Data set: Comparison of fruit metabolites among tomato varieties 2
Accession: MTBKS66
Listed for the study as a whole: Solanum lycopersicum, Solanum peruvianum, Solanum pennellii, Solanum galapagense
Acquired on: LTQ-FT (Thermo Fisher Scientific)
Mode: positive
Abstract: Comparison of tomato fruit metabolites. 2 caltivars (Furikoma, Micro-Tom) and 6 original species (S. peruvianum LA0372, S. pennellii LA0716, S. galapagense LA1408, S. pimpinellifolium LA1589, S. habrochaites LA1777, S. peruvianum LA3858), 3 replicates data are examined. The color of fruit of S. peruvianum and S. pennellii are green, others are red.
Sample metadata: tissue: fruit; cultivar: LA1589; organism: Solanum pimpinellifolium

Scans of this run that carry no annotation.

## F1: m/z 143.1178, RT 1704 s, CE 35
96.948 = 7
101.960 = 20
107.124 = 5
115.083 = 5
125.067 = 100
134.156 = 6

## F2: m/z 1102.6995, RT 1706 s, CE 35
485.256 = 16
486.280 = 13
487.175 = 6
504.314 = 4
599.322 = 5
608.292 = 4
647.270 = 16
648.345 = 23
665.229 = 54
666.245 = 100
713.480 = 6
778.372 = 5
892.346 = 12
893.243 = 7
971.505 = 5
989.399 = 7
1044.430 = 30
1084.507 = 41

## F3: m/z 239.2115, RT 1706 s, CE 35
86.020 = 46
91.119 = 12
136.109 = 20
145.103 = 16
167.152 = 64
171.114 = 17
174.875 = 23
176.879 = 21
178.852 = 100
197.083 = 54
197.928 = 74
202.996 = 24
204.042 = 9
208.022 = 90
211.152 = 69
216.007 = 23
218.839 = 22
221.063 = 52

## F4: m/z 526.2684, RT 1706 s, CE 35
159.136 = 4
201.168 = 80
260.173 = 40
278.269 = 33
452.677 = 5
474.266 = 6
482.272 = 100
508.238 = 5

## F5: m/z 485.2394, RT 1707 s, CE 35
201.183 = 64
218.967 = 60
231.133 = 8
237.119 = 40
248.921 = 30
306.137 = 9
317.174 = 10
321.718 = 23
345.099 = 13
365.177 = 9
380.937 = 8
404.057 = 8
432.250 = 11
441.335 = 8
448.534 = 8
449.173 = 9
467.079 = 100
475.821 = 8

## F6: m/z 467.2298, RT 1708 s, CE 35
184.001 = 8
201.222 = 38
219.147 = 13
378.389 = 6
388.275 = 10
397.427 = 7
413.255 = 9
419.785 = 12
422.998 = 8
423.878 = 8
424.803 = 6
449.163 = 100
450.195 = 10
457.897 = 14

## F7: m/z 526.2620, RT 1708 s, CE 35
260.166 = 42
278.263 = 36
474.277 = 4
482.312 = 100
492.145 = 5
508.209 = 5

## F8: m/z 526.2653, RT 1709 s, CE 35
201.169 = 85
260.267 = 35
278.223 = 40
334.109 = 4
474.145 = 8
482.305 = 100
492.312 = 4
508.152 = 7

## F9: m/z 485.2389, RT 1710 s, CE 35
214.217 = 24
219.136 = 26
223.281 = 20
237.146 = 74
271.186 = 12
325.069 = 20
395.370 = 14
422.276 = 14
428.693 = 20
438.992 = 34
440.183 = 18
449.055 = 29
463.453 = 27
464.888 = 11
467.005 = 100
468.194 = 23
475.889 = 39
477.395 = 19

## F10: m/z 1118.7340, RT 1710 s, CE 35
334.198 = 13
648.401 = 16
667.935 = 10
681.198 = 13
686.253 = 11
687.706 = 16
719.095 = 27
732.847 = 21
775.599 = 24
794.484 = 13
845.287 = 7
952.789 = 20
956.260 = 100
985.264 = 6
1049.562 = 21
1075.044 = 24
1091.645 = 9
1100.191 = 64

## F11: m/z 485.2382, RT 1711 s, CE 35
165.118 = 64
184.224 = 37
219.090 = 98
237.215 = 29
249.127 = 28
252.970 = 16
292.111 = 11
309.294 = 39
379.289 = 15
394.934 = 16
426.111 = 27
431.286 = 41
444.178 = 21
445.418 = 23
448.874 = 54
457.198 = 38
461.453 = 19
467.027 = 100

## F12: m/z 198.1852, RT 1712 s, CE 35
67.096 = 13
79.026 = 21
81.084 = 53
83.092 = 94
97.004 = 100
107.099 = 62
114.138 = 31
124.162 = 6
135.150 = 11
139.166 = 5
151.921 = 5
156.198 = 11
163.181 = 15

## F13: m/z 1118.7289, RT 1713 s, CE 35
584.938 = 31
590.007 = 10
605.418 = 54
781.342 = 16
794.641 = 74
809.331 = 14
845.522 = 16
867.021 = 24
870.657 = 6
938.136 = 52
956.410 = 100
957.429 = 7
1100.638 = 49

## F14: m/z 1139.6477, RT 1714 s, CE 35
1081.544 = 100
1121.572 = 37

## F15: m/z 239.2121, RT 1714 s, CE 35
101.119 = 9
116.901 = 6
125.960 = 7
147.196 = 9
155.140 = 17
163.016 = 22
166.854 = 7
168.137 = 20
178.106 = 10
182.011 = 7
183.017 = 11
195.206 = 20
197.959 = 11
203.219 = 40
204.108 = 9
211.228 = 26
221.176 = 100
237.149 = 11

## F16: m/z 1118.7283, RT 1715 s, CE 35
510.235 = 33
640.782 = 10
671.430 = 13
766.571 = 68
794.446 = 36
837.958 = 12
854.857 = 9
956.230 = 26
1007.566 = 31
1034.442 = 43
1046.618 = 27
1082.295 = 43
1087.618 = 20
1099.678 = 39
1100.516 = 100

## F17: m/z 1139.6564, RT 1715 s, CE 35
1010.577 = 4
1081.573 = 100
1121.604 = 38

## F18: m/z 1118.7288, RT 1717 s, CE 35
393.450 = 32
569.774 = 34
618.282 = 14
695.172 = 100
820.722 = 28
837.391 = 72
864.531 = 14
893.393 = 10
910.255 = 29
970.473 = 22
975.560 = 28
987.926 = 56
1051.121 = 99
1052.163 = 76
1060.434 = 26
1074.216 = 60

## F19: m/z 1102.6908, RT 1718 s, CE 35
339.306 = 8
485.365 = 20
486.256 = 20
487.303 = 9
514.363 = 6
607.265 = 10
608.398 = 8
647.633 = 25
648.444 = 22
665.297 = 79
666.237 = 100
834.946 = 6
892.389 = 15
893.342 = 9
989.680 = 5
1044.544 = 28
1074.587 = 11
1084.622 = 50

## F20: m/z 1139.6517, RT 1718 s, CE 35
1081.537 = 100
1121.579 = 36

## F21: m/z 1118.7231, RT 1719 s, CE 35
458.177 = 22
658.948 = 9
681.234 = 18
712.402 = 25
739.632 = 12
791.448 = 100
925.251 = 56
935.115 = 57
955.377 = 35
956.468 = 43
1030.557 = 12
1054.360 = 80

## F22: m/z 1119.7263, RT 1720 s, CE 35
674.579 = 28
751.209 = 35
776.159 = 8
777.558 = 13
795.403 = 87
819.720 = 20
834.674 = 22
836.451 = 8
841.363 = 17
854.289 = 14
894.666 = 28
913.207 = 64
957.221 = 100
1026.634 = 13
1041.178 = 5
1057.615 = 5
1075.440 = 9
1083.177 = 19

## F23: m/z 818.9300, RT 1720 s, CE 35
472.192 = 12
571.323 = 12
666.071 = 30
680.077 = 86
680.917 = 10
687.756 = 13
688.367 = 10
722.489 = 24
736.197 = 63
736.958 = 67
744.370 = 20
778.013 = 89
786.419 = 100
787.059 = 97
800.712 = 15
801.502 = 16
808.500 = 13
809.412 = 10

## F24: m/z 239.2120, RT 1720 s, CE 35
88.955 = 79
131.032 = 41
132.951 = 78
151.138 = 56
155.056 = 15
170.847 = 30
174.144 = 61
174.968 = 14
175.868 = 14
195.036 = 99
197.054 = 26
198.225 = 26
199.024 = 71
203.001 = 53
208.253 = 40
211.094 = 77
221.170 = 100
224.274 = 29

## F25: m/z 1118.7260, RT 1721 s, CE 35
486.130 = 25
506.173 = 10
609.096 = 31
673.421 = 24
682.251 = 20
727.018 = 28
750.159 = 36
766.027 = 7
778.302 = 34
822.389 = 17
831.137 = 17
855.715 = 49
950.712 = 47
956.110 = 49
973.789 = 32
1053.990 = 100
1100.370 = 57

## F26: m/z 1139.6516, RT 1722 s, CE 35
1081.545 = 100
1121.556 = 39

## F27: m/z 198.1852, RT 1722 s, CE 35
69.096 = 88
79.106 = 32
81.116 = 92
86.084 = 35
95.087 = 87
100.047 = 63
105.091 = 7
109.112 = 31
110.055 = 11
121.097 = 100
125.099 = 36
142.118 = 11
152.129 = 8
156.117 = 24
177.806 = 11
180.138 = 30
181.231 = 18
188.966 = 13

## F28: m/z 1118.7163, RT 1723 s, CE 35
609.421 = 51
611.385 = 26
715.316 = 30
944.806 = 100
971.661 = 59
993.450 = 11
1082.592 = 43
1084.522 = 30
1087.018 = 33

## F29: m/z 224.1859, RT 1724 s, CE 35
158.824 = 4
160.963 = 6
162.123 = 5
166.120 = 7
178.133 = 25
179.194 = 6
183.069 = 81
188.956 = 5
196.057 = 7
197.137 = 6
207.189 = 100
208.196 = 83
210.181 = 6

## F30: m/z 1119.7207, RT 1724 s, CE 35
623.890 = 14
654.130 = 11
733.513 = 9
740.708 = 8
748.738 = 6
795.322 = 22
805.493 = 8
809.481 = 5
829.385 = 16
871.716 = 8
913.346 = 7
939.365 = 11
957.188 = 100
963.244 = 24
1030.132 = 8
1045.434 = 18
1100.967 = 25

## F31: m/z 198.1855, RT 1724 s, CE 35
67.075 = 20
71.062 = 18
79.070 = 17
81.069 = 58
83.119 = 100
93.089 = 39
95.072 = 48
97.104 = 88
99.078 = 7
107.091 = 52
108.992 = 7
114.049 = 34
121.107 = 51
125.081 = 21
128.141 = 34
135.130 = 19
163.213 = 19
180.117 = 22

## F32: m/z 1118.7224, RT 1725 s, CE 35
666.218 = 14
827.557 = 54
886.736 = 100
1075.177 = 56
1082.666 = 43
1083.868 = 21

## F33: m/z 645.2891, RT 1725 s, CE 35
490.146 = 5
522.108 = 8
613.155 = 100

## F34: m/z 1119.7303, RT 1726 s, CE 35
314.956 = 16
360.387 = 6
485.327 = 11
563.999 = 33
566.517 = 49
695.259 = 41
699.660 = 38
751.553 = 6
775.423 = 26
795.324 = 100
895.807 = 12
939.289 = 10
957.569 = 39
981.149 = 8
1046.284 = 27
1082.943 = 15
1101.132 = 30

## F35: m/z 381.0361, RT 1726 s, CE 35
311.997 = 30
312.993 = 100

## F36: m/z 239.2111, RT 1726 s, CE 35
71.020 = 7
79.110 = 23
87.072 = 18
133.131 = 26
139.178 = 27
166.019 = 43
167.181 = 49
175.098 = 17
176.202 = 19
180.960 = 13
182.213 = 26
197.150 = 9
199.125 = 13
202.965 = 16
208.955 = 12
209.926 = 14
221.189 = 100
231.283 = 45

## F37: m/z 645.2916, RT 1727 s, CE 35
448.173 = 4
490.207 = 6
522.122 = 7
595.297 = 5
613.197 = 100

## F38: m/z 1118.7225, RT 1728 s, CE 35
352.105 = 23
501.250 = 62
555.320 = 28
610.571 = 16
655.045 = 36
758.509 = 50
869.529 = 27
907.838 = 43
936.121 = 21
956.475 = 100
1101.276 = 13

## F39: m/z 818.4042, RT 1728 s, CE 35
472.331 = 6
571.247 = 5
666.032 = 21
679.991 = 48
687.758 = 5
722.430 = 12
723.119 = 5
736.292 = 46
736.909 = 25
743.976 = 9
744.712 = 11
777.727 = 28
778.393 = 10
786.559 = 100
795.877 = 5
800.343 = 8
801.312 = 16
808.343 = 5

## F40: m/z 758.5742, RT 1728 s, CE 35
281.223 = 20
291.150 = 18
363.110 = 15
424.388 = 23
451.360 = 44
474.956 = 19
484.319 = 20
502.534 = 37
560.046 = 19
578.456 = 37
587.287 = 70
596.240 = 34
629.636 = 53
672.388 = 16
714.302 = 28
731.223 = 18
740.211 = 66
741.308 = 100

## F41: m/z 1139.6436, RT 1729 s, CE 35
1081.605 = 100
1121.575 = 40

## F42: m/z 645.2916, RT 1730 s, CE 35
490.143 = 6
522.144 = 7
595.260 = 4
613.181 = 100

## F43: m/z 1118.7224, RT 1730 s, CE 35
779.037 = 8
792.652 = 25
796.294 = 6
912.737 = 6
938.089 = 49
946.097 = 23
956.434 = 100
1071.187 = 32
1101.671 = 14

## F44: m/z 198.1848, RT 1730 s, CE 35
67.046 = 30
79.040 = 35
81.117 = 96
95.047 = 85
96.060 = 9
100.062 = 56
102.134 = 7
114.132 = 47
121.153 = 100
123.160 = 15
139.106 = 15
152.133 = 8
154.168 = 8
156.107 = 28
170.184 = 5
180.218 = 36
181.088 = 10
188.799 = 10

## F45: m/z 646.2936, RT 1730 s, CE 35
491.162 = 4
523.114 = 7
596.252 = 7
613.613 = 16
614.280 = 100

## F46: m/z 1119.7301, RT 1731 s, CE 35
352.303 = 28
578.478 = 26
612.615 = 96
638.193 = 88
763.612 = 35
777.144 = 31
777.844 = 45
795.249 = 75
895.358 = 42
908.406 = 56
939.287 = 48
957.397 = 61
1019.549 = 63
1033.049 = 31
1059.130 = 47
1087.533 = 35
1100.758 = 58
1101.381 = 100

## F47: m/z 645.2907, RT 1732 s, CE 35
490.224 = 5
522.132 = 8
613.195 = 100

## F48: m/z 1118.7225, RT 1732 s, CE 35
335.369 = 35
404.260 = 28
583.559 = 18
652.489 = 26
664.323 = 35
666.162 = 56
676.478 = 100
692.635 = 19
775.786 = 24
938.695 = 22
955.987 = 27
971.331 = 41
972.616 = 43
1037.823 = 28
1047.369 = 12

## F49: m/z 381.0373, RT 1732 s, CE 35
311.970 = 30
312.950 = 100

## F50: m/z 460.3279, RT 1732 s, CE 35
280.242 = 38
298.205 = 8
424.230 = 5
442.197 = 100

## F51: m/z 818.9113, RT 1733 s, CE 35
472.205 = 6
571.379 = 7
665.975 = 12
680.083 = 51
680.960 = 9
687.853 = 9
722.520 = 13
736.010 = 8
736.640 = 80
744.467 = 21
778.045 = 51
778.951 = 10
786.632 = 100
787.419 = 20
800.574 = 11
801.300 = 15
802.278 = 6
809.664 = 8

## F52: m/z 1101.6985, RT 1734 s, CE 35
339.190 = 11
372.983 = 7
485.298 = 22
486.228 = 28
487.143 = 9
598.240 = 6
607.307 = 10
608.448 = 9
647.322 = 18
648.342 = 44
665.251 = 100
666.220 = 96
891.661 = 11
892.336 = 17
893.300 = 12
971.346 = 11
1044.412 = 33
1084.634 = 48

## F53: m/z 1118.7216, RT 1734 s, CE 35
502.364 = 7
758.351 = 15
795.191 = 11
820.132 = 27
875.926 = 27
920.629 = 41
938.478 = 54
1018.255 = 28
1043.629 = 6
1050.769 = 100
1086.471 = 66

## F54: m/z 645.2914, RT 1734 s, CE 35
490.245 = 5
522.133 = 7
595.127 = 4
613.298 = 100

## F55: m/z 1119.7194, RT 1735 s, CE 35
614.361 = 10
620.330 = 14
733.408 = 49
751.777 = 9
795.510 = 22
796.399 = 27
939.218 = 81
940.585 = 14
957.401 = 85
958.488 = 33
970.268 = 19
972.689 = 32
991.636 = 30
1050.386 = 55
1075.291 = 31
1091.769 = 65
1101.402 = 100

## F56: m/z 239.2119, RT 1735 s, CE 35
131.151 = 30
133.047 = 45
136.933 = 58
142.893 = 41
151.106 = 44
154.974 = 33
156.951 = 39
162.863 = 84
169.078 = 75
193.245 = 30
197.114 = 26
198.065 = 97
202.031 = 59
204.002 = 24
208.208 = 84
211.197 = 100
218.880 = 35
226.809 = 52

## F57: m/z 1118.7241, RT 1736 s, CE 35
569.779 = 22
579.502 = 53
592.878 = 42
658.286 = 44
723.144 = 47
760.220 = 40
794.473 = 92
806.204 = 33
862.411 = 22
906.377 = 50
956.578 = 29
989.544 = 45
999.831 = 100
1082.147 = 75

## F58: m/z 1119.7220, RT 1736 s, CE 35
410.241 = 19
484.830 = 8
683.585 = 27
732.634 = 19
776.567 = 38
795.194 = 19
802.072 = 12
886.561 = 7
907.661 = 23
910.779 = 12
936.984 = 6
939.214 = 38
956.493 = 7
957.435 = 21
958.672 = 16
1075.336 = 100
1087.650 = 50
1101.634 = 10

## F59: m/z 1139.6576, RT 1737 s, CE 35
1081.542 = 100
1121.547 = 37

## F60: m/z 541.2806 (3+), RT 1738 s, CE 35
491.366 = 14
497.833 = 5
509.703 = 11
525.534 = 7
680.062 = 4
736.523 = 100
737.408 = 5

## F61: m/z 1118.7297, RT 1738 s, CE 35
794.631 = 19
890.105 = 44
910.648 = 65
956.500 = 10
974.481 = 22
1006.244 = 33
1021.012 = 100
1062.351 = 12
1100.566 = 61

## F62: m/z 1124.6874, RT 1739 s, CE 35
995.733 = 5
1038.677 = 5
1065.861 = 11
1066.623 = 100
1106.579 = 26

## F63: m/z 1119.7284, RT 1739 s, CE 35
422.935 = 23
592.498 = 56
674.374 = 28
696.734 = 20
713.567 = 39
722.821 = 22
791.993 = 59
796.461 = 43
868.465 = 100
951.696 = 83
957.154 = 36
1004.625 = 31
1047.340 = 71
1061.716 = 74
1075.079 = 25
1101.273 = 36

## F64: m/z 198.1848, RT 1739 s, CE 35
67.075 = 13
69.066 = 52
69.984 = 5
79.109 = 21
83.994 = 5
85.109 = 8
86.103 = 17
95.086 = 58
96.085 = 7
97.076 = 100
107.064 = 58
108.999 = 11
111.134 = 27
124.137 = 11
125.168 = 17
135.128 = 27
142.185 = 9
170.050 = 8

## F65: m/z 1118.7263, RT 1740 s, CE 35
339.331 = 46
593.624 = 38
607.129 = 15
640.339 = 63
746.499 = 57
794.203 = 33
810.152 = 7
863.446 = 27
867.451 = 35
938.351 = 79
944.246 = 17
956.332 = 100
973.525 = 15
989.235 = 16
1016.547 = 27
1068.781 = 36
1100.563 = 68

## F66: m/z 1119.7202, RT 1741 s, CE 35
554.065 = 27
666.496 = 17
776.419 = 18
784.095 = 43
794.895 = 72
795.764 = 27
827.040 = 41
847.638 = 98
851.671 = 25
877.706 = 24
957.380 = 100
1087.626 = 43
1101.037 = 60

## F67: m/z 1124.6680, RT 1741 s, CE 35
995.603 = 7
1065.852 = 24
1066.634 = 100
1106.033 = 7
1106.653 = 23

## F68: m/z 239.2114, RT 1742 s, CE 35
86.992 = 10
119.051 = 7
133.120 = 39
139.895 = 6
167.934 = 17
185.065 = 9
191.980 = 6
193.063 = 26
194.890 = 23
198.080 = 8
202.939 = 52
204.017 = 19
208.181 = 19
209.101 = 16
211.230 = 44
218.997 = 17
221.019 = 100
227.202 = 7

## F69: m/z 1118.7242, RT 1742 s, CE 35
519.200 = 38
610.182 = 8
614.602 = 22
682.373 = 10
794.500 = 100
836.185 = 22
892.550 = 42
914.302 = 92
1021.585 = 12
1074.341 = 20

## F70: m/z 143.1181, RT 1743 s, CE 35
101.935 = 12
125.012 = 100
134.093 = 4

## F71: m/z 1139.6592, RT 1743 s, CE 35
1010.554 = 4
1081.578 = 100
1082.641 = 5
1121.628 = 39

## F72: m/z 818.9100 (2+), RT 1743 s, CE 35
665.991 = 16
679.779 = 31
680.516 = 29
722.540 = 13
736.306 = 48
737.100 = 36
744.423 = 12
777.338 = 9
778.095 = 48
786.597 = 100
787.495 = 11
801.499 = 15
994.375 = 8
1065.477 = 13
1066.579 = 9
1164.474 = 43
1165.501 = 21
1221.467 = 15

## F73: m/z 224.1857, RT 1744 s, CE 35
123.990 = 5
136.143 = 5
152.129 = 4
161.126 = 13
171.942 = 5
178.168 = 26
193.059 = 16
194.222 = 8
196.127 = 29
197.044 = 19
206.243 = 26
207.135 = 100
208.142 = 80

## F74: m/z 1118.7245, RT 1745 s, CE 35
484.991 = 88
545.425 = 100
909.267 = 56
938.540 = 28
1004.269 = 53
1049.529 = 15
1056.205 = 12
1081.415 = 33
